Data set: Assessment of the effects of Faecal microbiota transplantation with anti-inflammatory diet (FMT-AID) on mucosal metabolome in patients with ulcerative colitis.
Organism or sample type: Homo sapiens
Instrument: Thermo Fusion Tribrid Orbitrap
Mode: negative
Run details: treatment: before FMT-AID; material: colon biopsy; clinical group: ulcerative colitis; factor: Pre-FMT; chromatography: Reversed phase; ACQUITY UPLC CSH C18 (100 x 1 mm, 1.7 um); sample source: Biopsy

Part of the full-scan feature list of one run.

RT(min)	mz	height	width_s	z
11.72	642.363	1.5e4	11	-
11.72	481.257	1.4e4	126	-
11.72	610.268	1.4e4	11	-
11.72	100.935	1.1e4	11	-
11.75	146.923	1.0e5	18	-
11.75	173.539	4.4e4	20	-
11.75	401.148	3.3e4	12	-
11.75	353.306	3.1e4	14	-
11.75	670.473	2.7e4	18	1
11.75	494.325	2.3e4	14	-
11.75	359.190	1.8e4	130	-
11.75	719.274	1.8e4	11	-
11.75	311.158	1.5e4	27	-
11.75	481.300	1.2e4	14	-
11.75	283.137	1.1e4	25	-
11.75	511.274	1.0e4	20	-
11.75	657.332	9.9e3	25	-
11.75	399.185	9.4e3	28	-
11.75	339.188	9.0e3	21	-
11.75	339.212	9.0e3	28	-
11.75	325.199	7.6e3	14	-
11.78	621.307	1.9e4	50	-
11.78	497.295	1.9e4	43	-
11.78	455.143	1.9e4	27	-
11.78	325.196	1.7e4	25	-
11.78	311.180	1.5e4	48	-
11.78	311.109	1.3e4	39	-
11.78	336.160	1.2e4	36	-
11.78	375.275	1.0e4	34	-
11.78	527.305	9.4e3	28	-
11.81	194.924	7.6e4	44	-
11.81	597.305	5.4e4	41	1
11.81	328.162	4.7e4	41	-
11.81	148.919	4.3e4	44	-
11.81	750.530	3.9e4	27	-
11.81	102.933	3.3e4	39	-
11.81	518.287	2.9e4	12	-
11.81	155.002	2.0e4	39	-
11.81	312.973	1.4e4	55	-
11.81	104.929	1.3e4	46	-
11.81	84.990	1.3e4	247	-
11.81	88.040	1.1e4	46	-
11.81	412.967	7.7e3	16	-
11.84	471.242	1.1e5	36	1
11.84	469.227	5.0e4	44	-
11.84	556.331	4.8e4	41	1
11.84	498.289	3.8e4	34	1
11.84	91.013	3.6e4	30	-
11.84	595.289	3.2e4	153	-
11.84	408.216	2.4e4	46	-
11.84	226.966	2.3e4	45	-
11.84	506.325	2.0e4	21	-
11.84	487.237	2.0e4	30	-
11.84	441.127	1.8e4	21	-
11.84	469.158	1.2e4	20	-
11.84	391.262	1.2e4	7	-
11.84	499.310	9.2e3	32	-
11.84	429.196	8.7e3	9	-
11.87	379.156	7.0e4	32	1
11.87	453.232	4.4e4	34	1
11.87	407.188	4.0e4	23	1
11.87	600.324	2.9e4	53	-
11.87	365.141	2.9e4	30	-
11.87	218.972	2.5e4	20	-
11.87	324.883	2.2e4	28	-
11.87	148.939	2.1e4	44	-
11.87	100.926	1.8e4	27	-
11.87	515.305	1.7e4	32	-
11.87	369.174	1.2e4	50	-
11.87	115.957	1.1e4	23	-
11.87	168.030	1.1e4	103	-
11.87	196.922	1.1e4	43	-
11.87	415.216	1.1e4	36	-
11.87	339.164	8.9e3	23	-
11.89	393.172	6.8e4	28	1
11.89	260.902	3.8e4	37	-
11.89	537.326	3.4e4	32	1
11.89	427.217	2.8e4	46	-
11.89	171.012	1.9e4	55	-
11.89	333.136	1.6e4	20	-
11.89	434.872	1.5e4	30	-
11.89	174.981	1.2e4	43	-
11.89	257.919	1.1e4	52	-
11.92	322.887	5.2e4	34	-
11.92	207.012	2.4e4	34	-
11.92	458.862	2.0e4	34	-
11.92	502.860	1.6e4	28	-
11.92	373.133	1.6e4	28	-
11.92	208.922	1.5e4	28	-
11.92	174.960	1.5e4	32	-
11.92	551.305	1.3e4	37	-
11.92	541.334	1.3e4	27	-
11.92	134.922	1.3e4	48	-
11.92	618.378	1.2e4	9	-
11.92	126.979	1.2e4	43	-
11.92	447.144	1.1e4	16	-
11.95	113.926	1.2e5	53	-
11.95	98.939	1.1e5	53	-
11.95	372.902	1.1e5	37	-
11.95	244.972	8.1e4	23	-
